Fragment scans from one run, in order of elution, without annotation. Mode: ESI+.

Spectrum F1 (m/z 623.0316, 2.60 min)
125.9916 108
287.9451 89
289.9421 172
290.9274 129
291.9386 88
331.9539 250
351.9608 177
353.9550 96
393.9715 422
413.9782 215
415.9706 191
455.9884 220
475.9947 261
477.9892 469
540.0060 719
541.0099 106
558.0165 295
623.0308 999

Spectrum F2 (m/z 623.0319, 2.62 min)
125.9913 104
289.9439 189
291.9399 101
311.9463 110
331.9535 335
351.9597 156
373.9645 121
393.9697 353
395.9658 118
413.9776 277
415.9725 195
455.9879 271
457.9828 114
475.9942 309
477.9901 376
540.0059 863
558.0175 319
623.0316 999

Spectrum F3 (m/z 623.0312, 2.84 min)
125.9910 106
269.9368 113
289.9422 173
290.9272 101
291.9389 119
331.9536 243
349.9635 80
351.9596 174
393.9707 424
413.9777 237
415.9718 215
455.9872 235
475.9930 278
477.9897 396
540.0063 737
541.0084 89
558.0164 272
623.0315 999

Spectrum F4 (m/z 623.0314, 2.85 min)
125.9913 85
269.9371 103
289.9434 183
290.9266 92
331.9543 262
333.9497 92
351.9610 180
353.9573 96
393.9706 367
413.9771 251
415.9738 173
455.9865 279
457.9824 110
475.9958 319
477.9901 377
540.0067 761
558.0164 247
623.0326 999

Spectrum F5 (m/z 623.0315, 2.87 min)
125.9915 106
269.9365 142
289.9420 168
291.9393 118
331.9531 231
351.9591 204
353.9542 93
393.9693 413
413.9773 257
415.9724 143
455.9880 277
457.9868 97
475.9925 332
477.9886 396
540.0066 712
541.0099 93
558.0176 246
623.0312 999

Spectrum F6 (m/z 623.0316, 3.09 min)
125.9912 123
269.9368 109
287.9485 99
289.9431 154
291.9385 130
331.9545 281
351.9603 180
352.9460 107
393.9708 358
413.9782 269
415.9722 205
455.9868 309
475.9940 248
477.9902 404
540.0066 812
541.0098 100
558.0172 272
623.0314 999

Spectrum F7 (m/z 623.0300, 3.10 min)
125.9914 111
269.9370 147
289.9431 160
290.9275 114
291.9383 103
311.9466 110
331.9547 262
351.9597 145
393.9709 397
413.9765 313
415.9727 192
455.9865 260
457.9822 121
475.9922 261
477.9898 490
540.0065 748
558.0176 299
623.0312 999

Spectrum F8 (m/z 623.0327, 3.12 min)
287.9478 113
289.9428 166
290.9289 95
291.9378 88
311.9486 97
329.9576 99
331.9538 221
351.9605 204
393.9716 389
413.9757 261
415.9713 180
455.9872 306
457.9832 116
475.9943 270
477.9899 461
540.0074 717
558.0167 234
623.0316 999

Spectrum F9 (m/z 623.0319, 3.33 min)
125.9911 137
269.9374 104
289.9433 192
331.9531 245
333.9487 125
351.9606 160
353.9548 110
373.9639 109
393.9703 359
413.9767 270
415.9718 190
455.9882 275
457.9830 111
475.9939 287
477.9892 447
540.0071 831
558.0165 282
623.0307 999

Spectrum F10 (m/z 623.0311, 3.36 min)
125.9914 116
287.9482 105
289.9425 159
290.9268 103
291.9403 116
329.9580 102
331.9529 288
351.9604 169
353.9542 107
393.9701 433
413.9767 281
415.9723 238
455.9874 257
475.9947 317
477.9898 412
540.0067 711
558.0156 252
623.0314 999

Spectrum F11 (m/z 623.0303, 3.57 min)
125.9914 147
269.9371 132
289.9433 173
290.9270 102
331.9535 298
351.9580 177
393.9704 417
395.9656 104
413.9777 267
415.9715 212
455.9862 265
457.9830 118
475.9948 283
477.9899 473
540.0059 827
541.0119 139
558.0164 307
623.0305 999

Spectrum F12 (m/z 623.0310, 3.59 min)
125.9914 120
289.9448 229
290.9271 109
311.9462 108
331.9532 325
351.9586 160
353.9552 126
373.9638 103
393.9710 444
413.9780 290
415.9725 168
455.9866 269
475.9955 314
477.9895 434
540.0074 751
541.0090 107
558.0164 281
623.0325 999

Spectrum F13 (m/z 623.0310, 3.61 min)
125.9914 105
269.9371 100
289.9438 155
291.9391 88
329.9583 98
331.9544 214
351.9614 176
393.9710 371
413.9763 196
415.9724 188
455.9875 258
457.9828 87
475.9942 227
477.9897 395
540.0068 651
541.0088 83
558.0175 237
623.0307 999

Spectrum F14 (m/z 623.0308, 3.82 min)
125.9912 114
269.9372 115
289.9428 168
290.9259 87
331.9537 256
333.9483 93
351.9595 202
353.9528 89
393.9714 399
413.9768 215
415.9731 211
455.9884 283
475.9951 322
477.9895 359
540.0065 708
541.0078 94
558.0187 259
623.0306 999

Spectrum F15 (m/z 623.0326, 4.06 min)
125.9915 109
269.9377 126
289.9435 159
291.9385 93
331.9541 248
333.9482 124
349.9663 79
351.9587 166
393.9716 378
413.9764 273
415.9720 216
455.9861 312
457.9843 76
475.9941 262
477.9889 404
540.0051 713
558.0164 256
623.0311 999

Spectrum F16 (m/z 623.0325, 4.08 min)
125.9922 99
269.9369 139
289.9433 168
290.9277 113
291.9414 85
331.9536 277
333.9491 107
351.9604 166
373.9632 90
393.9717 349
413.9769 193
415.9744 168
455.9872 220
475.9950 267
477.9886 371
540.0070 719
558.0172 262
623.0318 999

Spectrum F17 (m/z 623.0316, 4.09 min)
125.9915 108
269.9368 139
287.9483 104
289.9446 146
290.9288 114
329.9592 103
331.9534 250
351.9597 224
393.9703 361
413.9776 259
415.9745 212
455.9863 304
457.9847 116
475.9945 284
477.9904 457
540.0065 848
558.0181 270
623.0312 999

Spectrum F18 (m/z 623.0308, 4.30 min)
125.9924 127
269.9386 119
274.9320 100
289.9430 144
291.9403 127
311.9471 100
331.9539 277
351.9599 176
353.9569 105
393.9718 388
413.9767 238
415.9723 184
455.9888 303
475.9936 280
477.9900 372
540.0069 694
558.0154 285
623.0313 999

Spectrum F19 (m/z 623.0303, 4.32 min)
125.9915 135
269.9364 142
289.9434 253
290.9278 126
291.9380 139
311.9477 134
331.9536 397
351.9593 281
393.9703 592
413.9782 311
415.9728 237
455.9893 352
475.9937 428
477.9895 563
540.0061 949
541.0074 139
558.0155 343
623.0312 999

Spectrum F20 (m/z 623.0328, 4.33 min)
125.9920 125
269.9369 140
287.9466 109
289.9434 159
329.9587 95
331.9535 254
351.9600 135
373.9641 112
393.9707 475
413.9776 255
415.9741 165
455.9860 234
475.9931 286
477.9897 427
540.0056 812
541.0059 108
558.0163 305
623.0309 999

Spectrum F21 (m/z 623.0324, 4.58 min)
269.9373 144
289.9424 142
291.9403 101
311.9479 87
329.9590 133
331.9527 307
351.9597 189
393.9705 452
413.9773 290
415.9741 245
455.9871 276
457.9874 87
475.9942 342
477.9900 463
540.0063 897
541.0090 112
558.0179 284
623.0315 999

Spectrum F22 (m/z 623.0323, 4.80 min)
125.9908 120
269.9370 137
287.9475 115
289.9424 158
290.9251 114
331.9539 212
351.9603 155
393.9701 378
413.9762 219
415.9697 196
455.9886 270
457.9851 105
475.9933 326
477.9888 344
540.0058 774
541.0079 102
558.0192 319
623.0313 999

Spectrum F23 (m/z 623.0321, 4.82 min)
125.9915 159
269.9364 118
289.9434 157
290.9262 103
329.9560 97
331.9535 235
351.9584 172
393.9698 418
395.9664 99
413.9760 282
415.9717 212
455.9883 250
475.9937 286
477.9893 459
540.0056 724
541.0092 108
558.0176 324
623.0314 999

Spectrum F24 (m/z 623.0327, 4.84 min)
125.9910 96
289.9422 157
331.9539 255
333.9489 97
351.9603 213
353.9543 99
373.9644 116
393.9706 441
395.9660 99
413.9750 263
415.9719 195
455.9861 256
457.9823 107
475.9912 292
477.9890 472
540.0060 765
558.0145 267
623.0300 999

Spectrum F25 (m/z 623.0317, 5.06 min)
269.9344 115
289.9422 172
290.9289 104
329.9606 90
331.9554 267
333.9474 102
351.9603 198
352.9453 99
353.9552 114
393.9707 354
413.9774 228
415.9736 194
455.9875 334
475.9947 264
477.9901 426
540.0070 814
558.0176 307
623.0307 999

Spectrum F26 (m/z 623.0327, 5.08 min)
125.9913 89
269.9376 82
287.9471 91
289.9433 166
290.9270 111
291.9378 94
331.9525 198
351.9590 164
393.9705 403
395.9674 82
413.9765 188
415.9727 185
455.9875 234
475.9924 256
477.9899 335
540.0067 693
558.0150 275
623.0300 999

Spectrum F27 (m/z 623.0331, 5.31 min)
125.9917 100
269.9363 163
287.9488 103
289.9426 216
290.9285 111
291.9385 126
331.9539 261
351.9600 142
373.9637 115
393.9710 439
413.9749 252
415.9727 192
455.9852 308
475.9930 305
477.9893 475
540.0055 753
558.0164 276
623.0315 999

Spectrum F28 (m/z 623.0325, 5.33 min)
125.9917 106
269.9367 124
289.9429 151
331.9542 233
333.9483 96
351.9592 189
353.9546 103
393.9704 389
395.9662 104
413.9775 242
415.9704 195
455.9857 248
475.9931 299
477.9887 370
540.0056 761
541.0085 118
558.0152 272
623.0319 999

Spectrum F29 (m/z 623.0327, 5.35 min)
125.9921 132
269.9362 120
289.9431 142
290.9241 105
291.9385 100
331.9532 205
351.9602 171
373.9650 83
393.9714 373
413.9771 197
415.9726 181
455.9883 229
475.9935 332
477.9894 344
540.0075 769
558.0165 260
623.0302 999

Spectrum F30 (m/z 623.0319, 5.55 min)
125.9916 111
289.9445 148
291.9387 105
331.9541 275
351.9601 216
353.9539 96
393.9707 325
413.9770 216
415.9732 192
455.9877 251
475.9941 215
477.9887 385
540.0066 684
558.0186 207
623.0315 999

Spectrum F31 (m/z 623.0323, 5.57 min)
125.9912 134
289.9424 115
290.9274 115
291.9388 100
331.9532 336
351.9593 212
353.9565 102
393.9711 378
395.9655 92
413.9767 293
415.9708 182
455.9859 247
457.9845 102
475.9930 296
477.9898 381
540.0062 709
558.0172 278
623.0321 999

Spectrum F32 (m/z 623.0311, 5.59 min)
125.9907 122
287.9467 105
289.9419 213
290.9268 106
291.9381 111
331.9534 256
333.9500 119
351.9594 194
353.9536 126
393.9702 381
413.9755 285
415.9723 206
455.9861 268
475.9970 261
477.9898 426
540.0062 730
558.0173 348
623.0303 999

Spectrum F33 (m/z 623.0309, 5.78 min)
125.9918 97
269.9372 99
287.9488 102
289.9418 102
290.9267 106
331.9544 211
351.9608 155
393.9713 441
413.9772 282
415.9718 209
455.9882 274
457.9794 108
475.9952 261
477.9899 392
540.0067 698
541.0090 108
558.0159 292
623.0320 999

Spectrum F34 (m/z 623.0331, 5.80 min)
125.9920 121
269.9363 157
289.9435 164
290.9271 118
291.9393 124
329.9581 113
331.9538 312
351.9615 166
373.9677 106
393.9707 399
413.9766 251
415.9704 234
455.9875 313
475.9948 343
477.9904 481
540.0061 750
558.0157 289
623.0312 999

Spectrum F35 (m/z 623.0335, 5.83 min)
125.9921 145
289.9437 138
290.9265 93
291.9385 114
331.9532 206
351.9590 198
353.9561 86
373.9669 92
393.9706 379
413.9792 232
415.9723 168
455.9876 302
475.9933 234
477.9894 418
540.0062 696
558.0156 279
623.0310 999

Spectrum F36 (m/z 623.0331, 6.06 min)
125.9916 133
269.9366 122
289.9430 192
329.9554 133
331.9536 289
351.9587 218
353.9542 85
393.9707 368
413.9768 230
415.9727 128
455.9882 278
457.9832 88
475.9927 246
477.9911 397
540.0055 705
541.0085 113
558.0157 298
623.0303 999

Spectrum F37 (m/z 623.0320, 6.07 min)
125.9908 124
269.9378 114
289.9440 199
290.9255 110
331.9540 272
351.9587 209
353.9532 126
373.9636 110
393.9705 375
413.9767 257
415.9721 222
455.9855 270
475.9936 385
477.9888 410
540.0051 726
558.0158 264
623.0310 999

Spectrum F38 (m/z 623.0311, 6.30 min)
269.9366 114
287.9461 120
289.9448 177
290.9267 141
311.9471 149
331.9536 343
351.9621 193
353.9556 122
393.9706 477
413.9771 274
415.9731 214
455.9887 283
475.9941 285
477.9887 410
540.0065 750
541.0095 110
558.0165 298
623.0320 999

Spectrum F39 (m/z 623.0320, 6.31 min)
125.9910 146
269.9366 94
274.9326 99
289.9437 167
311.9466 89
331.9531 259
351.9601 140
373.9669 99
393.9706 305
395.9673 94
413.9767 284
415.9725 211
455.9864 285
475.9934 341
477.9898 398
540.0054 734
558.0160 291
623.0308 999

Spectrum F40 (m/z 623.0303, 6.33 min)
125.9916 127
168.0007 76
289.9431 230
290.9283 143
291.9397 101
331.9540 286
333.9492 104
351.9586 183
353.9536 117
393.9697 427
413.9757 266
415.9731 142
455.9883 294
475.9942 242
477.9887 423
540.0075 825
558.0165 244
623.0317 999

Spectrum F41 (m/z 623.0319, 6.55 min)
125.9912 140
287.9476 133
289.9438 141
290.9294 150
292.9240 107
331.9540 240
351.9610 185
353.9543 112
393.9708 353
413.9761 247
415.9717 225
455.9893 290
457.9815 124
475.9940 303
477.9914 527
540.0056 790
558.0166 254
623.0311 999

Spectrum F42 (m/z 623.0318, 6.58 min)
125.9910 211
269.9382 151
289.9438 248
290.9284 157
291.9388 160
331.9538 332
333.9492 117
351.9621 170
373.9626 177
393.9701 513
413.9767 307
415.9730 336
455.9870 375
475.9941 440
477.9884 608
540.0064 882
558.0170 395
623.0310 999

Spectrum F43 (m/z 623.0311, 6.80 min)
125.9908 142
269.9359 130
289.9420 212
291.9376 86
329.9567 98
331.9535 253
351.9584 179
393.9689 355
413.9765 253
415.9738 263
455.9857 363
475.9925 351
477.9890 429
540.0051 798
558.0167 287
623.0311 999

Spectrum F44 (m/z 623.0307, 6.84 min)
125.9915 148
269.9363 115
289.9427 191
290.9258 114
291.9378 131
331.9525 238
351.9602 174
353.9540 126
393.9713 382
413.9752 286
415.9741 173
455.9880 295
475.9941 260
477.9882 383
540.0067 763
558.0172 280
623.0305 999

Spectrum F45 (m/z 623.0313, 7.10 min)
125.9916 145
269.9374 129
289.9423 154
331.9553 244
351.9601 191
393.9706 436
413.9760 232
415.9735 175
455.9864 313
475.9943 279
477.9890 393
540.0062 702
558.0162 237
623.0308 999

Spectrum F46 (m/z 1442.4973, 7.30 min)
136.0767 121
297.1090 77
1442.4972 999

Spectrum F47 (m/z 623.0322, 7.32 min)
125.9909 115
269.9373 108
274.9320 118
289.9429 210
331.9534 321
351.9600 163
393.9694 437
413.9760 269
415.9714 209
455.9854 297
475.9930 265
477.9906 390
540.0048 803
558.0146 314
623.0313 999

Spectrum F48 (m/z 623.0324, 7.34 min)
125.9914 120
289.9431 134
290.9261 106
331.9535 276
351.9617 174
393.9698 389
413.9763 213
415.9746 234
455.9879 218
475.9947 274
477.9888 340
540.0062 642
558.0209 233
623.0320 999

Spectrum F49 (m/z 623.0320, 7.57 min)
125.9909 142
267.9397 124
269.9363 134
289.9437 198
331.9532 298
351.9600 221
393.9697 524
413.9749 286
415.9726 270
455.9865 317
475.9928 286
477.9907 364
540.0057 847
558.0163 308
623.0299 999

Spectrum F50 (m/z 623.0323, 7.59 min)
125.9911 115
269.9358 142
289.9423 229
329.9561 132
331.9534 324
351.9611 142
393.9699 370
413.9775 295
415.9710 182
455.9832 218
475.9948 322
477.9894 425
540.0070 738
558.0170 260
623.0303 999

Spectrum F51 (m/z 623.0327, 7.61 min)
125.9914 85
269.9376 118
289.9446 185
290.9247 94
291.9380 110
331.9550 278
351.9611 179
393.9695 409
413.9787 262
415.9718 180
455.9874 252
475.9932 311
477.9873 458
540.0063 759
558.0170 296
623.0309 999

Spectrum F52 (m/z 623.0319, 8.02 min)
125.9921 99
269.9385 125
287.9468 94
289.9425 107
290.9274 99
331.9535 286
351.9580 179
393.9707 398
413.9775 213
415.9704 173
455.9871 232
475.9934 260
477.9902 459
540.0051 667
558.0176 240
623.0309 999

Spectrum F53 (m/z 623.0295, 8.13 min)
125.9910 121
269.9368 112
287.9470 103
289.9439 148
290.9274 99
291.9397 88
331.9538 258
351.9596 190
373.9626 84
393.9713 374
413.9764 203
415.9701 211
455.9870 299
475.9945 360
477.9903 383
540.0065 734
558.0154 277
623.0312 999

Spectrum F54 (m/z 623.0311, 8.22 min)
125.9914 132
269.9370 139
289.9442 148
290.9283 128
311.9480 122
331.9543 250
351.9607 186
353.9548 102
393.9702 505
413.9764 215
415.9714 157
455.9894 214
475.9933 286
477.9903 432
540.0063 848
541.0091 133
558.0156 324
623.0319 999

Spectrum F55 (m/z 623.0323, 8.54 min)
125.9907 110
168.0023 95
269.9371 96
289.9429 131
331.9524 198
351.9614 143
352.9442 93
393.9707 420
395.9668 103
413.9770 210
415.9736 178
455.9875 292
475.9921 299
477.9893 410
540.0060 647
558.0157 254
623.0303 999

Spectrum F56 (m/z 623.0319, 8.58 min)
125.9932 108
269.9352 172
289.9445 138
331.9550 296
351.9602 146
353.9555 109
393.9689 450
413.9783 239
415.9715 176
455.9890 271
475.9935 304
477.9908 455
540.0057 842
558.0153 267
623.0314 999

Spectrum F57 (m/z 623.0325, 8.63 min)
125.9908 107
267.9412 120
269.9365 117
289.9439 229
331.9536 212
351.9594 259
393.9712 376
413.9761 315
415.9738 212
455.9867 184
475.9944 328
477.9886 416
540.0056 714
558.0162 222
623.0314 999

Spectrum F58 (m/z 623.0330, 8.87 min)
125.9914 144
269.9362 206
289.9431 227
290.9271 167
331.9551 324
351.9596 214
353.9544 135
393.9711 521
413.9785 290
415.9727 197
455.9884 259
475.9940 324
477.9900 432
540.0070 834
558.0161 252
623.0311 999

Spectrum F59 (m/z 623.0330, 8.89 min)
125.9911 99
269.9357 119
289.9442 131
291.9367 113
331.9525 271
351.9586 233
353.9557 93
393.9715 421
413.9759 186
415.9719 114
455.9864 293
475.9940 245
477.9899 314
540.0059 731
558.0151 265
623.0314 999

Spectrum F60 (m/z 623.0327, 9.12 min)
289.9426 180
291.9403 105
331.9532 306
351.9603 123
393.9692 345
413.9764 234
415.9748 173
455.9889 235
475.9942 258
477.9887 428
540.0061 741
558.0172 222
623.0310 999

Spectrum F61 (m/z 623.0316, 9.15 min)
125.9912 93
290.9246 107
331.9529 180
351.9611 143
353.9534 103
393.9692 378
413.9759 220
415.9734 181
455.9882 220
475.9940 250
477.9902 345
540.0060 650
558.0165 220
623.0317 999

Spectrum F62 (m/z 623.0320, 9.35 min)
269.9359 95
287.9469 102
289.9423 173
331.9533 235
351.9596 109
393.9698 354
413.9766 189
415.9720 229
455.9844 239
475.9918 286
477.9879 319
540.0050 642
558.0152 230
623.0305 999

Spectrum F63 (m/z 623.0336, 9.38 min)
125.9914 163
269.9367 164
289.9415 154
311.9493 121
331.9536 260
351.9593 214
393.9711 395
413.9767 262
415.9743 180
455.9864 214
475.9949 339
477.9882 376
540.0050 748
558.0164 229
623.0305 999

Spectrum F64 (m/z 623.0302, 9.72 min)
269.9358 173
289.9418 158
331.9537 368
351.9613 133
393.9695 417
413.9768 316
415.9721 238
455.9861 341
475.9934 421
477.9902 367
540.0044 841
558.0161 258
623.0307 999

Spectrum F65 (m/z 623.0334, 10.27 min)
125.9905 96
269.9365 91
289.9449 140
331.9528 207
351.9597 146
393.9700 348
413.9764 236
415.9731 181
455.9876 218
475.9953 257
477.9903 337
540.0054 676
558.0143 266
623.0310 999

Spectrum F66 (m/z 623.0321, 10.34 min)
269.9378 142
289.9415 169
311.9475 107
331.9532 231
351.9594 131
393.9702 313
413.9754 206
415.9718 154
455.9875 269
475.9965 242
477.9896 419
540.0074 650
558.0175 212
623.0307 999

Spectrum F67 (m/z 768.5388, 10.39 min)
376.2587 999
377.2630 218
378.2671 20
393.2854 355
394.2872 95
395.2330 17
398.2412 777
582.8560 21

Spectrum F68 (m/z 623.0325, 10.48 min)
125.9918 141
269.9378 181
289.9432 206
329.9575 137
331.9528 257
351.9587 143
353.9544 132
393.9711 486
413.9756 294
455.9868 242
475.9945 237
477.9900 435
540.0073 704
558.0182 290
623.0306 999

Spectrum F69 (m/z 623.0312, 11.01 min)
125.9914 133
269.9359 129
287.9456 113
289.9441 164
290.9298 115
331.9531 207
351.9630 159
393.9714 374
413.9783 215
415.9712 159
455.9870 315
475.9945 275
477.9893 359
540.0078 637
558.0185 298
623.0312 999

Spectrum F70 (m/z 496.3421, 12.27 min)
86.0966 79
104.1074 49
124.9998 75
184.0731 999
185.0761 54
236.1495 214
237.1516 23
494.3210 28
496.3406 219

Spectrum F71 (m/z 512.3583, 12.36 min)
86.0965 46
104.1074 999
105.1108 50
132.1014 198
512.3566 535

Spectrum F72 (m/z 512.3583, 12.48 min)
91.0551 44
104.1072 999
119.0855 82
132.1018 269
512.3567 599

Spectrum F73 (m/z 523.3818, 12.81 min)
104.1079 44
124.9998 23
144.1018 48
184.0738 181
236.1491 999
237.1527 110
523.3815 181

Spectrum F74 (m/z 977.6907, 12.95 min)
86.0969 30
104.1072 999
105.1105 59
124.9995 17
184.0732 349
185.0759 19
478.3291 27
482.3610 911
483.3647 226
484.3690 25
496.3406 305
497.3435 72
498.3448 10
977.6916 726

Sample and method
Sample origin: Orbicella faveolata
Mass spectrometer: impact II
Preparation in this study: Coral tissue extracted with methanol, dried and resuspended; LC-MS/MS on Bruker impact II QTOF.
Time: Winter
Treatment: amoxicillin
Material: coral tissue extract
Setting: ECA
Health: healthy (SCTLD absent)
Dataset: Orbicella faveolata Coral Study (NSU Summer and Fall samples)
